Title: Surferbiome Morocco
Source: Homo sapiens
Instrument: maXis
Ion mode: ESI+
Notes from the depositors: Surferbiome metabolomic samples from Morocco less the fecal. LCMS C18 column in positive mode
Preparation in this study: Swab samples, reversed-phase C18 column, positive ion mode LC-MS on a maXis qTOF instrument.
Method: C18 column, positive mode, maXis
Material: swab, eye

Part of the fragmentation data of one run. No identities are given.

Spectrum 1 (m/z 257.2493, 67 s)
tall: 163.079 239.151 | medium: 257.252 97.031 219.209 125.136 241.216 230.085 239.097 151.148 215.023 239.130 149.066 229.082 133.090 203.962 181.157 238.219 240.143 151.077 160.996 201.192 167.968 217.165 | short: 203.176 178.218

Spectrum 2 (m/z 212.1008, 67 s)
tall: 149.062 105.034 | medium: 149.095 | short: 150.062 106.040 125.987 177.097 87.077 175.156 195.103 99.048 167.067 153.087 194.097 133.113 151.106 109.102 209.061 149.916 168.114 159.087

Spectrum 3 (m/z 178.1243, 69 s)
tall: 178.126 | medium: 141.089 161.064 161.976 150.026 128.954 131.007 117.076 143.001 159.109 149.019 158.961 162.054 | short: 132.969

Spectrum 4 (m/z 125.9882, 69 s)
tall: 107.087 88.955 84.963 98.977 79.057 102.973 108.043

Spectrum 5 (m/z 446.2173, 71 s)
tall: 132.104 | medium: 86.097 261.106 149.062 399.078 133.104 234.116 137.103 201.045 211.129 401.085 303.073 409.163 324.983 193.004 233.082 130.085 130.169 444.083 156.005 306.871 407.046 315.126 392.056 408.078 319.115 236.852 234.081

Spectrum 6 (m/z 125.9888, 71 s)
tall: 84.023 108.047 99.007 109.064 99.044 109.027

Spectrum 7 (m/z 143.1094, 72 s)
tall: 143.112 84.963 115.091 126.103 107.085 | medium: 125.094 126.041 84.049 125.991 97.066 82.941 113.972

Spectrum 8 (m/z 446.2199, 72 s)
tall: 132.105 149.061 | medium: 272.046 337.110 86.099 265.027 139.075 267.069 132.129 263.088 178.999 233.078 234.095 389.176 399.065 315.094 338.974 341.757 268.054 287.273 289.119 283.033 322.105 302.060 315.126 235.102 409.050 415.950

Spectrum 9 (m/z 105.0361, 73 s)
tall: 105.035 | medium: 88.030 90.021 88.091

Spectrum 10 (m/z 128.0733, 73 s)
tall: 101.081 105.040 84.082 85.063 110.061 | medium: 126.045

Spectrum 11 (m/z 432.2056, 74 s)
tall: 149.061 | medium: 118.090 120.065 233.082 116.113 295.221 213.034 216.910 332.991 391.836 356.175 150.067 273.047 407.055 164.080 344.051 416.064 279.995 386.065 329.136 331.966 333.209 | short: 307.233

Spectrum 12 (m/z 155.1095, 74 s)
tall: 155.112 | medium: 97.104 109.102 105.036 95.087 136.983 112.047 116.059 111.083 95.112
